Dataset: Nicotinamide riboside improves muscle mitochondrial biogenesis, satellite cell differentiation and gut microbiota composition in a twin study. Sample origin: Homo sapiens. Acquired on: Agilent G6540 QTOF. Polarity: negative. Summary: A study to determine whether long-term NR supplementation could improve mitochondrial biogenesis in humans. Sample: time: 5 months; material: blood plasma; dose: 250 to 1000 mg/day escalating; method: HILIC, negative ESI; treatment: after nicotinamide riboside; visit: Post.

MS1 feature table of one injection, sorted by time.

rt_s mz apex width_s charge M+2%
170 468.991 1.4e3 27 - -
170 399.000 1.2e3 10 - -
170 707.001 1.1e3 30 - -
170 833.002 1.0e3 33 - -
171 542.993 1.3e3 5 - -
171 312.988 1.2e3 3 - -
171 560.991 1.1e3 6 - -
172 476.992 1.3e3 45 - -
172 246.982 1.2e3 7 - -
172 761.000 1.2e3 24 - -
172 278.991 1.0e3 19 - -
172 460.990 1.4e3 10 - -
172 713.000 1.4e3 50 - -
172 368.991 1.4e3 2 - -
172 226.993 1.3e3 12 - -
172 504.993 1.2e3 7 - -
172 639.001 1.1e3 7 - -
172 242.989 1.0e3 21 - -
173 492.990 1.4e3 10 - -
173 396.990 1.4e3 4 - -
173 286.990 1.3e3 7 - -
173 740.991 1.1e3 4 - -
173 851.000 1.1e3 16 - -
173 527.001 1.1e3 6 - -
173 240.990 1.0e3 17 - -
175 334.993 1.4e3 18 - -
175 446.992 1.3e3 6 - -
175 843.004 1.2e3 28 - -
175 739.001 1.2e3 13 - -
175 641.000 1.0e3 17 - -
176 496.993 1.3e3 29 - -
176 703.000 1.1e3 18 - -
176 725.001 1.0e3 34 - -
176 248.962 1.5e3 19 - -
176 563.003 1.2e3 10 - -
176 727.007 1.1e3 7 - -
176 657.002 1.1e3 15 - -
176 180.985 1.0e3 4 - -
177 266.991 1.1e3 5 - -
178 448.992 1.4e3 6 - -
178 547.000 1.4e3 12 - -
178 653.000 1.3e3 33 - -
178 805.002 1.0e3 53 - -
178 633.000 1.2e3 7 - -
178 569.003 1.1e3 6 - -
178 879.003 1.1e3 22 - -
178 312.989 1.0e3 10 - -
179 456.992 1.4e3 18 - -
179 280.985 1.2e3 20 - -
180 683.003 1.4e3 18 - -
180 697.000 1.4e3 5 - -
180 444.992 1.4e3 55 - -
180 288.993 1.0e3 4 - -
181 342.989 1.4e3 45 - -
181 552.992 1.3e3 12 - -
181 228.992 1.3e3 28 - -
181 118.992 1.2e3 26 - -
181 841.006 1.1e3 28 - -
181 364.992 1.1e3 10 - -
182 414.993 1.3e3 31 - -
182 573.000 1.2e3 7 - -
182 362.990 1.1e3 16 - -
183 430.993 1.2e3 24 - -
183 284.991 1.1e3 6 - -
183 310.992 1.1e3 12 - -
183 540.989 1.3e3 2 - -
183 336.993 1.3e3 10 - -
183 370.993 1.2e3 5 - -
183 366.993 1.2e3 6 - -
183 180.973 1.1e3 10 - -
184 492.992 1.1e3 13 - -
184 444.987 1.3e3 7 - -
184 645.005 1.3e3 4 - -
184 180.988 1.1e3 12 - -
185 530.993 1.2e3 10 - -
185 352.990 1.2e3 6 - -
186 526.991 1.2e3 10 - -
186 632.993 1.2e3 11 - -
186 763.002 1.1e3 20 - -
186 442.991 1.2e3 4 - -
186 312.991 1.0e3 6 - -
187 488.993 1.4e3 32 - -
187 380.991 1.3e3 18 - -
187 659.000 1.1e3 19 - -
187 398.991 1.2e3 12 - -
187 901.003 1.1e3 14 - -
189 481.000 1.2e3 4 - -
190 466.803 1.3e3 6 - -
191 1052.533 1.5e3 4 1 109
191 1136.495 1.4e3 4 1 -
191 1390.376 1.4e3 4 1 54
192 1306.415 1.3e3 4 - -
192 1220.456 1.2e3 4 - -
195 120.928 1.4e3 2 - -
195 344.986 1.3e3 4 - -
195 374.987 1.3e3 6 - -
195 801.005 1.0e3 4 - -
196 132.868 1.5e3 3 - -
196 1002.083 1.4e3 3 - -
196 583.001 1.2e3 6 - -
196 280.985 1.2e3 6 - -
196 512.993 1.2e3 5 - -
196 448.991 1.1e3 5 - -
196 478.985 1.0e3 6 - -
197 1000.081 1.3e3 3 - -
197 302.987 1.1e3 4 - -
197 496.991 1.1e3 7 - -
197 412.986 1.0e3 5 - -
197 847.008 1.0e3 6 - -
197 780.283 1.2e3 2 - -
197 420.991 1.2e3 2 - -
197 406.630 1.1e3 15 - -
202 1002.081 1.3e3 6 - -
202 240.990 1.1e3 2 - -
202 484.556 1.1e3 14 - -
202 230.987 1.1e3 4 - -
203 497.000 1.4e3 4 - -
203 817.006 1.3e3 9 - -
203 708.348 1.1e3 9 - -
203 480.562 1.1e3 8 - -
203 256.985 1.1e3 4 - -
203 782.283 1.0e3 10 - -
203 488.990 1.5e3 4 - -
203 599.000 1.5e3 7 - -
203 386.990 1.4e3 27 - -
203 624.993 1.4e3 9 - -
203 663.004 1.2e3 5 - -
203 558.488 1.2e3 14 - -
203 835.004 1.1e3 67 - -
203 727.008 1.1e3 8 - -
203 845.011 1.1e3 4 - -
203 819.004 1.1e3 24 - -
203 576.993 1.0e3 5 - -
204 482.558 1.4e3 14 - -
204 623.004 1.4e3 6 - -
204 330.992 1.4e3 22 - -
204 513.003 1.3e3 11 - -
204 408.626 1.3e3 13 - -
204 685.001 1.3e3 31 - -
204 632.420 1.3e3 12 - -
204 669.002 1.2e3 18 - -
204 336.691 1.2e3 12 - -
204 661.001 1.2e3 27 - -
204 691.003 1.2e3 5 - -
204 843.005 1.1e3 69 - -
204 184.832 1.1e3 18 - -
204 829.004 1.1e3 18 - -
204 743.010 1.0e3 6 - -
204 799.007 1.0e3 6 - -
204 897.006 1.0e3 13 - -
205 254.989 1.5e3 7 - -
205 252.991 1.4e3 21 - -
205 645.002 1.4e3 10 - -
205 619.005 1.4e3 3 - -
205 550.993 1.4e3 10 - -
205 354.991 1.3e3 6 - -
205 498.993 1.3e3 7 - -
205 719.002 1.2e3 21 - -
205 561.000 1.2e3 7 - -
205 805.006 1.1e3 35 - -
205 911.004 1.0e3 24 - -
205 397.150 1.0e3 10 - -
205 545.000 1.3e3 7 - -
205 565.001 1.3e3 7 - -
205 673.001 1.3e3 18 - -
205 757.003 1.2e3 21 - -
205 554.495 1.1e3 14 - -
205 723.005 1.1e3 7 - -
205 328.992 1.1e3 7 - -
205 823.008 1.1e3 14 - -
206 336.992 1.5e3 14 - -
206 631.001 1.5e3 22 - -
206 725.003 1.3e3 9 - -
206 747.002 1.3e3 32 - -
206 783.001 1.2e3 24 - -
206 775.004 1.2e3 57 - -
206 630.422 1.1e3 15 - -
206 330.699 1.1e3 15 - -
206 967.008 1.4e3 9 - -
206 605.005 1.4e3 7 - -
206 763.004 1.3e3 9 - -
206 677.000 1.3e3 33 - -
206 683.002 1.3e3 68 - -
206 270.985 1.2e3 7 - -
206 861.004 1.2e3 13 - -
206 865.002 1.1e3 14 - -
207 665.002 1.4e3 11 - -
207 399.000 1.4e3 6 - -
207 755.002 1.3e3 75 - -
207 735.000 1.2e3 54 - -
207 721.002 1.2e3 52 - -
207 863.002 1.1e3 72 - -
207 242.989 1.1e3 15 - -
207 797.001 1.0e3 20 - -
207 811.005 1.0e3 30 - -
208 342.987 1.4e3 12 - -
208 613.002 1.3e3 12 - -
208 759.001 1.2e3 30 - -
208 929.013 1.1e3 3 - -
208 767.001 1.1e3 21 - -
